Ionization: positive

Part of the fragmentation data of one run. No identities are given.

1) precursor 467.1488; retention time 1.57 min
strong (>30%): 467.153
medium (5-30%): 99.082 197.081 205.084 223.097 265.101 267.114 267.159 286.071 298.138

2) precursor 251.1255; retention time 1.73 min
strong (>30%): 251.123
medium (5-30%): 89.061 97.021 105.030 159.062 167.023 192.095 208.068 228.113 231.083

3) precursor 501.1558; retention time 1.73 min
strong (>30%): 501.158
medium (5-30%): 203.057 231.101 261.096 289.099 337.081 356.995 369.121 402.217 499.143

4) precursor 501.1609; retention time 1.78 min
strong (>30%): 137.061 501.157
medium (5-30%): 143.107 155.072 166.921 208.106 217.082 241.136 262.997 267.125

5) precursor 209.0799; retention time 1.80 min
strong (>30%): 209.077
medium (5-30%): 135.043 147.075 151.079 152.063 190.165
weak (<5%): 125.102 159.051 165.140 184.044

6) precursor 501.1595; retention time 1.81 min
strong (>30%): 501.160
medium (5-30%): 137.057 147.052 185.083 227.096 241.147 248.063 255.116 265.147 283.153

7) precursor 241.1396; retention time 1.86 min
strong (>30%): 97.064 103.077 107.086 181.057 181.105 183.101 186.052 194.051 206.117 215.058

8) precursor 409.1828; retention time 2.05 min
strong (>30%): 409.182
medium (5-30%): 189.046 190.116 223.100 223.126 239.108 241.135 251.123 365.142 407.132

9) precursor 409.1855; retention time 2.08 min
strong (>30%): 409.187
medium (5-30%): 181.050 209.083 223.106 235.087 241.137 257.075 305.119 365.150 391.191

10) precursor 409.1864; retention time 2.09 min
strong (>30%): 409.187
medium (5-30%): 207.055 391.203 392.211 407.137
weak (<5%): 173.063 193.071 239.129 241.141 407.191

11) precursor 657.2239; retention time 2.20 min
strong (>30%): 156.013 271.032
medium (5-30%): 207.138 272.041 273.031 283.154 385.219 409.181 528.307 570.362

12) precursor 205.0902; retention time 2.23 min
strong (>30%): 183.076 205.090
medium (5-30%): 81.070 126.031 149.093 162.058 162.091 184.081 187.110 189.127
